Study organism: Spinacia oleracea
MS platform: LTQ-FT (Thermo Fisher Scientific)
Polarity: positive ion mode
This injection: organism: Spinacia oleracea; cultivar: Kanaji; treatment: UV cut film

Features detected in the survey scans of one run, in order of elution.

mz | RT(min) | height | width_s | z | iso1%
690.999 | 21.86 | 2.0e4 | 8 | - | -
1277.568 | 21.86 | 2.0e4 | 7 | - | -
1131.740 | 21.86 | 1.6e4 | 7 | - | -
394.865 | 21.86 | 1.3e4 | 27 | - | -
502.546 | 21.86 | 1.2e4 | 17 | - | -
425.236 | 21.86 | 1.2e4 | 13 | - | -
460.669 | 21.86 | 1.1e4 | 17 | - | -
368.535 | 21.86 | 9.0e3 | 27 | - | -
593.246 | 21.89 | 2.5e4 | 8 | - | -
614.221 | 21.89 | 2.2e4 | 9 | - | -
1319.415 | 21.89 | 1.9e4 | 8 | - | -
552.800 | 21.89 | 1.8e4 | 9 | - | -
425.232 | 21.89 | 1.2e4 | 19 | - | -
1036.333 | 21.89 | 1.2e4 | 14 | - | -
394.859 | 21.89 | 1.1e4 | 11 | - | -
425.093 | 21.93 | 2.5e4 | 8 | - | -
1257.513 | 21.93 | 2.4e4 | 8 | 1 | 67
789.729 | 21.93 | 2.2e4 | 17 | - | -
1134.534 | 21.93 | 2.1e4 | 8 | 2 | 120
502.559 | 21.93 | 1.8e4 | 17 | - | -
1315.497 | 21.93 | 1.7e4 | 6 | - | -
671.218 | 21.93 | 1.6e4 | 11 | - | -
687.192 | 21.93 | 1.4e4 | 8 | - | -
667.246 | 21.93 | 1.3e4 | 8 | - | -
324.622 | 21.93 | 1.2e4 | 8 | - | -
1104.707 | 21.93 | 9.7e3 | 19 | - | -
345.512 | 21.93 | 8.5e3 | 11 | - | -
552.813 | 21.96 | 2.3e4 | 11 | - | -
394.869 | 21.96 | 1.8e4 | 11 | - | -
425.244 | 21.96 | 1.7e4 | 19 | - | -
460.679 | 21.96 | 1.6e4 | 11 | - | -
921.345 | 21.96 | 1.6e4 | 17 | - | -
1381.992 | 21.96 | 1.5e4 | 15 | - | -
1028.932 | 21.96 | 1.4e4 | 10 | 3 | 141
368.546 | 21.96 | 1.2e4 | 11 | - | -
612.210 | 21.96 | 9.2e3 | 80 | - | -
1028.767 | 21.96 | 8.6e3 | 8 | 3 | 197
856.335 | 21.96 | 6.7e3 | 19 | - | -
926.377 | 21.99 | 2.5e4 | 10 | - | -
1105.594 | 21.99 | 1.6e4 | 21 | - | -
